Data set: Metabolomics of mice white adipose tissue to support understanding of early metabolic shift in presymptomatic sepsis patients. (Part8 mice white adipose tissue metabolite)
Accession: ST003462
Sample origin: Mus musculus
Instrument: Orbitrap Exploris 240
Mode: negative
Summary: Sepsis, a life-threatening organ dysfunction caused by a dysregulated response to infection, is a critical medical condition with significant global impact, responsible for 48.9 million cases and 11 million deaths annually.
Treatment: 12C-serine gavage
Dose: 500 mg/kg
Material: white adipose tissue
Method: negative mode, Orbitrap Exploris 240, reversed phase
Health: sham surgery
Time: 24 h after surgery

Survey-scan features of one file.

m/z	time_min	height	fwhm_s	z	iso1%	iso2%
466.795	11.80	2.8e4	9	-	-	-
263.866	11.81	4.9e4	142	-	-	-
186.934	11.81	3.9e4	24	-	-	-
507.834	11.81	3.3e4	7	-	-	-
256.955	11.81	3.1e4	4	-	-	-
319.890	11.81	3.0e4	10	-	-	-
748.724	11.81	2.9e4	22	-	-	-
778.712	11.82	3.3e4	7	-	-	-
597.790	11.82	3.2e4	7	-	-	-
100.953	11.83	3.4e4	52	-	-	-
216.870	11.83	3.4e4	11	-	-	-
414.851	11.83	3.3e4	11	-	-	-
219.951	11.85	9.9e4	11	-	-	-
174.926	11.85	5.3e4	45	-	-	-
241.914	11.85	5.3e4	23	-	-	-
83.931	11.85	4.1e4	4	-	-	-
306.908	11.85	3.7e4	26	-	-	-
187.873	11.85	3.4e4	9	-	-	-
507.876	11.85	3.3e4	11	-	-	-
488.778	11.85	3.1e4	10	-	-	-
202.929	11.85	2.8e4	9	-	-	-
102.934	11.86	7.3e4	5	-	-	-
264.889	11.86	3.1e4	5	-	-	-
535.807	11.86	3.0e4	14	-	-	-
318.872	11.86	2.9e4	9	-	-	-
218.952	11.87	3.7e4	9	-	-	-
178.904	11.87	3.7e4	21	-	-	-
690.750	11.87	3.5e4	39	-	-	-
314.848	11.87	3.0e4	5	-	-	-
452.923	11.88	3.3e4	16	-	-	-
292.883	11.88	2.9e4	10	-	-	-
209.919	11.89	4.3e4	8	-	-	-
147.939	11.89	4.3e4	9	-	-	-
191.946	11.89	2.9e4	11	-	-	-
472.812	11.89	2.9e4	8	-	-	-
223.951	11.90	4.1e4	41	-	-	-
539.826	11.90	3.2e4	8	-	-	-
480.793	11.90	2.8e4	6	-	-	-
260.902	11.90	2.8e4	11	-	-	-
181.907	11.91	3.4e4	7	-	-	-
147.935	11.91	3.1e4	7	-	-	-
293.178	11.91	3.0e4	4	-	-	-
404.954	11.91	2.7e4	4	-	-	-
223.901	11.92	1.1e5	11	-	-	-
390.873	11.92	4.6e4	32	-	-	-
398.887	11.92	3.6e4	28	-	-	-
227.887	11.92	2.8e4	10	-	-	-
402.851	11.92	2.7e4	9	-	-	-
538.801	11.93	3.9e4	21	-	-	-
372.901	11.93	3.5e4	8	-	-	-
182.902	11.93	3.4e4	38	-	-	-
154.974	11.93	3.4e4	3	-	-	-
208.977	11.93	3.1e4	9	-	-	-
102.933	11.94	7.8e4	5	-	-	-
212.921	11.94	6.4e4	95	-	-	-
333.865	11.94	4.0e4	5	-	-	-
530.792	11.94	3.9e4	19	-	-	-
130.984	11.94	3.7e4	9	-	-	-
669.749	11.94	3.4e4	10	-	-	-
394.818	11.94	3.2e4	12	-	-	-
146.884	11.94	3.1e4	11	-	-	-
271.874	11.94	2.7e4	10	-	-	-
488.808	11.94	2.6e4	8	-	-	-
667.704	11.94	2.6e4	7	-	-	-
538.826	11.94	2.6e4	6	-	-	-
624.755	11.96	5.7e4	33	-	-	-
522.776	11.96	4.8e4	14	-	-	-
158.939	11.96	4.2e4	27	-	-	-
489.825	11.96	4.2e4	10	-	-	-
598.779	11.96	3.1e4	5	-	-	-
348.839	11.96	3.1e4	5	-	-	-
290.890	11.96	3.1e4	10	-	-	-
321.889	11.96	3.0e4	7	-	-	-
403.850	11.97	3.6e4	5	-	-	-
297.925	11.97	3.5e4	10	-	-	-
203.074	11.97	3.1e4	18	-	-	-
219.950	11.98	8.9e4	9	-	-	-
319.890	11.98	3.9e4	7	-	-	-
451.808	11.98	3.6e4	26	-	-	-
384.874	11.99	4.0e4	40	-	-	-
320.834	11.99	4.0e4	23	-	-	-
327.906	11.99	3.8e4	26	-	-	-
483.792	12.00	3.1e4	21	-	-	-
251.915	12.00	2.9e4	3	-	-	-
102.934	12.02	6.5e4	5	-	-	-
418.846	12.02	3.3e4	16	-	-	-
214.880	12.02	3.3e4	12	-	-	-
119.033	12.02	2.8e4	11	-	-	-
482.811	12.02	2.6e4	7	-	-	-
372.901	12.03	3.9e4	11	-	-	-
128.871	12.03	3.5e4	5	-	-	-
131.944	12.03	3.3e4	18	-	-	-
173.876	12.03	3.2e4	5	-	-	-
276.896	12.04	3.3e4	22	-	-	-
480.793	12.04	3.2e4	7	-	-	-
285.853	12.04	2.7e4	6	-	-	-
104.929	12.05	5.2e4	72	-	-	-
130.984	12.05	4.1e4	11	-	-	-
404.954	12.05	3.6e4	9	-	-	-
187.873	12.05	3.2e4	4	-	-	-
